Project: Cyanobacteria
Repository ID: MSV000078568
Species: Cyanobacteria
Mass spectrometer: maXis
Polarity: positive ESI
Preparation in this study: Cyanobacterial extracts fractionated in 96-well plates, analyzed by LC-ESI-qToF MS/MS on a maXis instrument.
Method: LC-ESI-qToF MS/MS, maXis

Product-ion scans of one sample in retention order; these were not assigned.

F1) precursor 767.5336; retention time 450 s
155.149 68
175.029 71
175.132 77
179.177 71
183.140 86
203.049 80
226.949 443
235.164 80
244.067 65
287.115 63
291.190 74
313.271 108
344.346 63
359.199 71
362.933 163
363.930 63
367.218 84
370.172 83
430.907 163
469.272 137
496.568 72
497.305 152
498.895 133
511.271 78
512.286 108
522.667 87
530.403 63
539.316 127
566.890 110
634.876 152
666.384 66
763.495 107
764.520 92
765.509 354
766.016 95
767.526 999

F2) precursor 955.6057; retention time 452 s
147.122 35
204.985 32
226.948 108
228.022 32
300.871 36
302.932 38
329.930 32
362.918 48
376.278 33
413.280 35
448.288 37
474.393 38
481.564 32
491.393 43
566.927 36
604.480 32
614.529 32
659.368 49
659.523 36
661.382 43
699.365 41
700.366 64
726.363 36
788.278 33
794.532 73
818.242 39
832.376 36
860.676 36
873.570 33
887.603 35
892.984 32
903.321 33
953.597 39
953.661 86
953.772 43
955.600 999

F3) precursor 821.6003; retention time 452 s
159.964 61
226.947 113
243.937 81
245.142 61
313.114 86
329.023 72
352.890 60
362.936 69
366.802 76
392.894 73
412.770 63
417.259 61
465.260 63
466.355 57
470.339 58
473.253 61
498.216 61
532.432 58
547.454 57
574.468 72
579.421 69
624.387 57
656.434 69
688.150 75
745.303 75
752.520 57
754.563 75
756.510 58
779.573 67
784.962 72
786.536 154
787.049 73
817.741 61
819.543 171
819.596 72
821.598 999

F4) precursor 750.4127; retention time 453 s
93.070 75
226.954 104
241.166 71
252.868 75
281.093 57
291.132 54
294.183 83
324.310 71
327.152 58
345.239 178
376.943 69
420.118 51
430.920 89
431.255 56
449.135 54
471.303 54
494.557 192
495.066 60
499.278 60
587.233 65
602.485 57
621.437 64
627.494 62
643.383 54
685.270 53
694.354 82
708.912 61
709.379 999
710.381 486
711.378 359
711.446 92
711.532 71
712.383 342
746.857 76
748.305 69
748.579 85

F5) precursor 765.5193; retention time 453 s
101.025 38
158.960 62
189.159 38
226.951 190
251.998 37
285.242 82
362.918 56
399.353 37
428.336 35
469.281 50
470.277 44
497.304 60
498.298 72
498.894 45
508.408 34
509.263 54
511.287 71
520.298 34
524.609 33
537.296 39
539.296 63
565.462 45
566.997 36
583.446 33
634.870 68
641.737 33
655.229 36
697.783 41
741.144 42
746.165 35
746.524 51
762.174 40
762.588 49
762.821 42
763.364 39
765.512 999

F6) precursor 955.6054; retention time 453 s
152.073 47
314.284 65
342.173 52
379.314 45
379.919 46
415.803 51
434.883 57
468.553 47
491.334 45
494.568 75
505.222 51
522.595 59
523.600 45
536.600 70
537.292 82
570.590 55
599.420 59
627.198 45
642.483 56
659.350 133
682.343 46
699.353 107
700.354 79
701.380 85
709.557 45
793.535 55
802.448 49
809.404 45
816.634 55
874.732 52
899.745 47
908.602 52
951.388 45
952.853 58
953.673 110
955.596 999

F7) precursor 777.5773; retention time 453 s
105.050 56
175.129 72
186.124 82
203.102 49
216.096 56
226.950 53
278.177 51
300.232 66
321.274 52
367.148 55
375.232 129
379.194 61
407.207 56
409.097 57
419.281 49
428.196 52
469.311 56
472.066 61
494.286 59
494.560 51
495.562 104
509.320 49
546.372 59
553.326 52
566.906 60
650.337 52
698.514 60
731.450 59
736.416 69
736.583 64
742.483 73
760.016 68
774.411 57
775.551 88
775.851 69
777.567 999

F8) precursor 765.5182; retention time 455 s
153.128 37
158.965 56
226.947 66
243.085 34
268.177 35
276.259 35
285.253 48
294.942 35
305.177 38
319.219 37
430.917 45
441.306 64
446.292 33
469.275 72
497.305 63
497.429 39
498.895 63
509.276 110
516.176 33
522.597 87
523.587 60
537.291 97
566.886 99
603.445 43
618.388 34
693.443 34
702.867 36
734.495 37
734.996 55
745.753 35
750.266 37
761.486 33
761.560 38
761.857 40
762.638 46
765.512 999

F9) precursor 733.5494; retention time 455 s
163.077 63
191.050 54
197.078 53
215.147 54
226.951 65
294.931 62
344.099 48
362.932 74
372.258 59
399.255 63
417.348 59
430.911 97
441.290 73
494.569 69
504.428 50
505.237 48
522.581 62
574.430 49
584.857 48
599.434 81
600.429 137
661.953 57
668.472 55
669.172 50
687.471 65
688.421 48
712.143 48
712.488 51
712.801 65
712.977 67
729.469 50
731.440 84
731.485 91
731.608 53
731.818 65
733.542 999

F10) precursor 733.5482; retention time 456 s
158.964 52
239.122 65
277.283 54
318.225 55
321.143 68
321.876 72
345.256 59
362.924 164
363.130 55
428.408 54
430.916 126
434.888 52
464.111 56
482.749 63
494.566 99
500.903 61
505.247 58
507.231 54
520.668 86
522.590 110
547.403 51
570.502 72
590.760 54
594.408 68
599.394 52
599.438 83
603.444 62
624.457 54
695.364 62
702.457 58
728.791 55
730.477 76
730.499 87
731.394 56
732.035 56
733.543 999

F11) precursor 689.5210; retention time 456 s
184.889 57
203.103 62
221.147 69
226.952 96
241.111 52
263.175 56
287.068 62
293.150 52
301.158 55
311.100 57
313.207 80
351.146 52
395.190 55
402.320 52
405.228 53
427.025 60
480.552 52
483.286 92
484.292 108
492.238 69
493.253 63
509.843 59
525.306 66
541.658 83
553.273 56
620.247 60
625.408 60
643.344 83
660.536 56
670.132 92
676.867 55
686.449 78
686.963 60
687.446 109
687.960 59
689.517 999

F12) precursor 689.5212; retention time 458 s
166.913 59
169.199 53
206.138 53
216.912 69
285.052 54
401.091 57
401.319 57
417.760 47
419.144 61
474.350 49
492.251 55
494.558 47
517.385 53
531.345 53
532.337 54
586.428 47
590.871 54
607.445 55
619.271 55
623.274 47
630.320 74
642.481 62
643.384 58
645.193 57
657.414 61
659.350 51
672.746 71
685.365 50
685.527 51
686.437 117
686.505 79
686.929 62
687.323 84
687.419 67
687.946 47
689.517 999

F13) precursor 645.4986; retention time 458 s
226.957 91
228.949 83
269.114 102
294.945 113
320.858 157
353.227 85
378.859 81
395.356 74
430.933 77
507.222 81
531.561 74
558.359 102
569.386 87
570.379 87
574.436 77
612.412 87
629.371 113
631.490 77
642.426 128
642.612 77
642.945 102
643.422 183
643.496 79
643.536 108
645.490 999

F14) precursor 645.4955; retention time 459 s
130.957 74
146.122 124
158.964 124
226.951 136
238.904 97
351.114 87
359.133 89
389.333 91
406.095 85
406.833 83
430.918 60
475.362 93
508.345 89
509.312 79
510.299 124
530.388 77
546.381 105
575.430 89
581.375 105
600.321 74
601.111 79
601.433 74
601.501 74
620.402 112
623.415 99
642.435 97
642.488 77
642.569 99
642.922 112
643.230 85
643.368 103
643.466 89
643.530 70
645.496 999

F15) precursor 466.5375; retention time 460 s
158.963 22
226.952 52
242.286 34
259.242 23
267.931 21
284.814 23
304.317 20
331.179 34
353.250 20
360.356 22
362.920 31
367.879 20
402.964 22
420.331 16
430.906 19
462.282 21
463.329 17
464.304 20
464.344 41
466.535 999

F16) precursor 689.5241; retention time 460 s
140.830 89
186.123 102
226.950 128
249.157 70
268.042 68
270.105 71
291.113 78
317.214 77
362.925 86
409.277 75
420.862 71
430.913 62
441.283 70
480.557 70
482.990 78
534.245 64
543.268 68
544.238 64
549.362 77
569.216 68
597.252 70
603.279 73
614.398 70
620.471 70
635.700 66
643.282 71
643.411 91
685.424 89
685.533 73
686.277 64
686.362 87
686.446 111
687.320 193
687.418 89
687.474 103
689.517 999

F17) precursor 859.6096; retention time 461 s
171.008 81
226.954 126
243.957 65
251.191 88
255.932 68
285.173 76
298.918 73
305.252 61
320.859 146
336.923 75
349.169 66
410.321 66
441.295 999
442.299 288
443.299 109
445.718 63
459.249 61
464.352 73
498.915 68
537.290 66
566.957 61
580.482 71
584.869 63
591.710 68
599.418 94
639.796 66
651.936 91
659.510 83
666.932 78
682.810 75
700.413 75
726.532 65
746.953 66
747.970 73
788.297 65
856.963 68

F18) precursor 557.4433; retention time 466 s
137.015 42
144.076 44
216.138 52
226.947 65
298.270 95
345.247 44
351.709 49
353.967 40
355.384 40
362.929 48
414.227 41
421.779 41
421.881 42
424.920 60
430.907 46
435.318 39
436.270 44
445.317 43
455.288 42
492.355 43
502.862 41
516.510 41
523.026 40
526.322 42
537.463 40
554.314 43
554.371 87
554.501 96
554.880 98
554.962 45
555.317 100
555.351 57
555.366 43
557.438 999

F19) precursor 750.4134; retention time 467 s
146.114 75
226.951 115
302.184 78
333.209 83
335.170 80
336.217 78
345.235 98
347.107 72
441.289 92
447.900 148
495.551 101
495.996 77
498.897 94
543.367 69
576.043 80
638.103 71
658.541 75
703.147 81
709.382 999
709.504 69
710.381 432
711.378 500
711.648 98
712.377 283
712.483 106
712.976 118
713.377 118
731.491 125
731.790 81
746.495 129
746.847 81
747.172 86
747.845 92
748.538 83
748.877 100
750.411 180

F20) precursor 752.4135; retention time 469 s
221.113 76
226.950 78
235.087 80
260.231 70
270.309 68
304.172 80
336.252 71
386.198 68
398.192 85
428.310 81
441.292 68
483.295 68
495.588 70
510.357 137
638.498 68
654.315 68
673.460 73
682.519 70
685.340 78
693.347 85
694.400 68
695.350 124
699.123 68
709.278 76
709.376 999
710.383 478
711.374 787
712.375 461
713.381 158
715.330 76
731.815 73
749.337 80
749.492 100
750.431 165
750.499 120
750.688 105

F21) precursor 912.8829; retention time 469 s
143.155 59
149.115 59
158.967 107
226.948 64
238.013 52
270.240 55
289.073 53
309.167 55
332.257 61
341.047 54
362.916 52
378.917 69
399.269 63
415.129 61
426.048 69
430.918 90
434.889 52
436.073 64
459.228 52
465.142 50
494.562 999
495.566 463
496.580 223
497.310 63
507.340 55
522.597 97
524.594 54
619.346 52
639.438 50
676.413 53
693.419 52
740.341 54
836.529 86
851.484 55
909.633 121
910.641 59

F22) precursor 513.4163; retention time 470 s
158.963 34
226.952 50
232.816 40
233.117 37
235.185 26
236.135 27
258.315 24
292.267 24
336.799 19
362.920 29
376.378 31
387.377 24
432.391 32
437.343 26
444.531 28
451.271 37
453.808 26
462.901 25
466.187 34
466.419 29
469.372 26
470.278 23
471.146 29
474.465 74
480.520 26
509.590 26
510.346 49
510.542 38
510.585 83
510.840 33
511.313 48
511.404 20
511.615 29
511.811 21
513.410 999

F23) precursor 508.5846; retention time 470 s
158.958 34
194.084 29
223.096 44
235.130 33
254.284 31
256.265 41
270.306 37
271.325 36
284.329 33
329.249 27
347.184 35
354.375 34
373.276 39
401.289 32
401.381 33
405.362 36
439.139 36
441.293 100
442.298 65
443.310 28
450.025 38
450.346 34
467.300 38
476.340 30
490.312 40
505.381 34
506.326 29
506.363 34
506.405 70
506.550 29
508.578 999

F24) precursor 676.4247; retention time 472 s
125.934 157
184.889 83
206.129 66
226.952 77
296.163 78
298.999 69
300.227 133
303.136 77
304.255 94
304.284 81
340.363 68
354.259 87
362.920 71
365.249 72
407.211 66
418.273 69
436.283 116
477.249 122
478.228 87
490.261 104
495.265 86
511.308 68
518.250 999
519.252 94
519.346 69
520.249 190
536.346 71
602.563 66
642.417 83
658.402 192
659.421 92
660.443 92
673.458 75
674.400 101
674.499 74
676.421 719

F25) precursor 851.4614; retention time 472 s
146.117 86
155.068 94
164.920 130
177.057 105
226.941 143
242.912 86
292.193 81
309.984 81
313.176 229
362.940 118
374.304 107
378.920 105
385.175 92
413.162 94
430.917 225
435.356 111
436.349 92
437.268 90
444.330 98
457.185 92
475.433 83
494.550 98
508.587 86
522.592 124
555.192 107
582.213 101
583.255 212
585.459 90
595.226 135
711.383 92
785.128 90
808.613 94
830.235 107
848.178 96
849.620 111
851.455 999

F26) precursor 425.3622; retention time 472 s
269.904 73
309.340 86
348.317 69
422.333 67
423.334 67
425.359 999

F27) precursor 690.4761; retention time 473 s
158.967 52
206.138 32
226.948 43
235.137 37
235.165 50
257.124 36
272.130 31
294.956 47
354.238 32
355.197 49
388.849 37
414.224 31
437.244 35
457.224 32
492.231 31
534.248 32
541.311 36
555.386 32
556.872 31
620.423 34
621.447 32
622.360 41
623.483 33
625.343 32
625.527 38
655.645 43
659.826 34
668.453 31
686.446 37
687.103 39
687.445 87
687.544 65
687.894 33
687.988 65
688.130 73
690.473 999

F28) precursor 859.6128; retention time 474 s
118.969 95
149.031 95
165.105 112
195.097 95
226.954 105
329.262 105
338.335 97
351.328 92
362.918 157
377.268 92
440.167 105
441.295 999
442.300 344
443.307 251
444.403 103
502.498 114
503.374 101
508.576 327
509.349 125
509.583 258
517.340 103
523.345 92
592.823 101
638.869 112
660.426 97
670.444 97
682.820 107
696.607 112
724.419 97
787.542 103
791.539 129
793.539 103
813.519 97
840.719 122
844.596 95
857.498 116

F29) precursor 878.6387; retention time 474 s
148.927 83
153.163 46
158.974 67
165.077 56
181.122 50
226.951 51
286.886 52
311.912 52
315.175 55
321.868 52
355.272 72
375.133 52
395.126 49
481.290 52
494.540 55
518.253 66
521.345 49
522.405 51
522.527 47
522.597 999
523.601 307
565.242 53
571.297 47
676.414 55
677.416 52
689.180 53
702.890 58
730.641 63
744.848 51
773.495 47
784.344 52
809.351 76
812.393 114
834.370 140
874.796 63
878.630 140

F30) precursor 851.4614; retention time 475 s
226.951 257
243.944 81
294.931 85
296.101 72
301.306 80
322.939 92
379.897 74
392.369 96
409.090 91
423.339 89
430.910 100
435.341 78
435.381 74
441.294 83
494.564 999
495.564 418
496.568 120
509.546 74
522.604 81
523.599 96
547.854 81
551.232 78
556.272 87
558.227 91
583.255 102
594.296 85
595.213 137
674.440 83
702.868 78
734.506 81
771.392 76
782.538 78
783.217 81
831.423 94
849.575 148
851.451 779

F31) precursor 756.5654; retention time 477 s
216.923 60
226.956 168
234.908 65
253.876 57
319.867 86
332.829 68
358.276 54
359.162 70
368.234 58
374.304 57
408.033 55
441.303 63
445.276 58
483.274 58
483.330 54
488.886 70
489.384 65
497.292 83
502.350 73
517.362 60
554.438 57
614.287 61
639.845 58
677.419 65
689.362 73
692.404 97
694.451 55
695.338 79
707.456 57
711.384 168
712.382 201
712.478 58
713.381 137
714.385 55
753.426 57
756.559 999

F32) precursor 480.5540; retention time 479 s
121.964 50
184.889 68
209.083 45
214.138 52
226.952 53
256.260 61
256.297 50
405.273 67
441.298 112
453.491 45
477.459 50
478.332 48
478.520 71
480.549 999

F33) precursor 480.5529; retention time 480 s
167.136 42
195.057 37
228.271 36
245.045 37
251.206 35
256.259 35
270.317 35
309.735 52
358.833 44
441.292 33
442.296 30
457.832 36
477.319 34
480.549 999

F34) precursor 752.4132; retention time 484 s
195.060 83
219.098 85
226.953 165
237.116 74
238.073 68
345.241 108
346.247 73
360.256 66
361.266 125
374.270 70
388.221 63
414.773 74
430.916 113
431.130 83
443.153 73
476.263 68
482.967 68
494.243 71
518.435 63
631.444 66
676.726 66
692.280 76
694.342 88
701.307 68
709.378 999
710.033 68
710.381 800
711.380 653
712.387 307
712.653 65
713.378 130
718.492 66
719.990 176
749.510 133
750.415 93
750.495 68

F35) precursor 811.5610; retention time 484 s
123.043 58
169.048 47
184.032 65
199.056 49
201.035 46
301.086 180
343.091 45
373.111 181
374.302 55
377.265 93
385.182 114
387.121 49
387.181 47
429.163 51
457.205 48
461.360 66
485.250 47
497.303 215
498.308 52
499.253 87
513.288 64
537.295 58
555.309 48
569.326 173
570.325 66
597.355 58
598.349 47
611.372 76
612.372 47
639.415 55
669.408 70
676.416 137
695.438 60
794.540 56
809.524 89
811.551 999

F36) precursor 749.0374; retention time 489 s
90.974 21
125.930 25
186.029 24
206.120 21
251.073 21
263.126 23
314.778 21
339.007 22
343.224 32
345.238 999
346.241 350
347.251 54
389.063 21
430.923 26
443.222 21
495.282 22
524.902 24
615.494 22
633.679 27
665.092 30
677.421 32
682.829 22
693.339 55
695.342 30
699.434 30
709.373 230
709.485 28
710.378 155
711.379 191
711.543 23
712.384 23
712.395 47
712.485 21
718.518 22
746.842 42
747.500 38

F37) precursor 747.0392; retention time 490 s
125.935 44
151.027 23
226.949 23
239.127 20
343.226 49
345.238 999
346.241 245
347.244 44
447.907 23
532.263 29
675.412 25
676.419 41
677.405 38
679.445 25
693.343 28
702.455 20
709.382 244
710.383 110
711.372 42
744.548 21

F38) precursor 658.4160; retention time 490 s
125.934 683
134.113 683
146.114 649
155.107 933
184.885 749
203.108 832
206.140 766
232.907 766
239.124 683
243.949 649
251.085 699
275.221 849
280.229 849
291.064 816
316.236 849
320.857 899
321.873 866
326.234 732
377.133 683
410.205 749
453.154 899
456.845 699
479.262 716
485.326 699
524.827 699
541.869 749
548.310 666
588.433 649
593.334 699
594.202 649
620.447 999
621.500 666
634.086 649
634.748 649
639.445 749
656.391 966

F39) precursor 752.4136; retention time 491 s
109.074 41
158.965 40
215.176 41
226.951 91
243.166 41
308.884 45
320.268 38
343.249 39
344.231 38
345.239 999
346.242 383
346.769 42
347.246 67
371.152 43
410.766 48
426.772 43
508.593 39
547.359 40
572.541 40
620.527 44
653.305 49
693.347 85
709.381 483
710.375 316
711.371 358
712.376 144
713.382 46
713.544 37
717.521 38
719.488 69
719.978 65
720.510 44
748.576 43
749.501 77
750.424 72
750.561 43

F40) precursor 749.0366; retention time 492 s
172.105 45
190.166 48
226.945 125
241.039 63
306.224 46
345.236 835
345.319 53
346.239 260
347.248 48
348.244 59
355.271 51
381.313 58
430.916 89
475.185 61
494.563 65
508.596 60
512.306 47
562.474 49
571.841 45
587.173 58
684.440 45
693.340 62
702.865 47
709.375 999
710.380 314
711.377 310
712.384 179
715.954 62
719.457 81
719.511 142
745.382 61
745.497 46
746.566 46
746.844 183
747.040 58
747.407 53
